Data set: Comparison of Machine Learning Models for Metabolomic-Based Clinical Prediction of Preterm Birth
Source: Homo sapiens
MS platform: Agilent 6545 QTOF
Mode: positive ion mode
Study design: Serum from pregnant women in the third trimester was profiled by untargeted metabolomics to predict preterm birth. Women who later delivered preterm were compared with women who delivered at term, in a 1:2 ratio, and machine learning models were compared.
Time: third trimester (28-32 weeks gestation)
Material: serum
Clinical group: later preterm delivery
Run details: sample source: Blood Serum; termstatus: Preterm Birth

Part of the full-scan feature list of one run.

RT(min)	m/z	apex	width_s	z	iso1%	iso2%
3.99	478.251	1.4e3	7	-	-	-
3.99	529.295	1.2e3	6	1	30	-
3.99	183.063	6.8e2	4	-	-	-
3.99	360.188	5.0e2	18	-	-	-
3.99	361.173	4.9e2	2	-	-	-
3.99	234.574	4.8e2	2	-	-	-
4.00	137.535	3.1e3	3	-	-	-
4.00	388.219	2.7e3	3	1	19	-
4.00	559.308	2.1e3	6	-	-	-
4.00	151.073	1.8e3	3	-	-	-
4.00	189.014	1.1e3	3	-	-	-
4.00	764.430	8.3e2	5	-	-	-
4.00	501.266	8.2e2	5	-	-	-
4.00	279.039	7.7e2	3	-	-	-
4.00	427.230	6.6e2	4	-	-	-
4.00	548.293	5.3e2	6	-	-	-
4.00	138.066	5.1e2	3	-	-	-
4.00	167.013	4.8e2	67	-	-	-
4.00	88.510	4.7e2	8	-	-	-
4.00	387.206	4.6e2	9	-	-	-
4.00	471.256	4.6e2	14	-	-	-
4.00	138.035	4.6e2	3	-	-	-
4.00	265.104	4.5e2	7	-	-	-
4.00	199.058	1.1e3	4	-	-	-
4.00	557.293	7.6e2	15	-	-	-
4.00	113.096	6.6e2	4	-	-	-
4.00	154.050	5.3e2	3	-	-	-
4.00	627.353	4.6e2	5	-	-	-
4.01	305.147	1.3e3	3	-	-	-
4.01	601.319	6.8e2	5	-	-	-
4.01	163.044	6.8e2	4	-	-	-
4.01	612.334	6.6e2	15	1	43	-
4.01	839.450	6.4e2	7	1	46	-
4.01	117.021	6.0e2	3	-	-	-
4.01	543.306	4.7e2	13	-	-	-
4.01	386.203	1.9e3	10	-	-	-
4.01	444.245	5.5e2	22	-	-	-
4.01	603.334	5.5e2	6	-	-	-
4.01	473.270	4.9e2	4	-	-	-
4.01	402.199	4.4e2	13	-	-	-
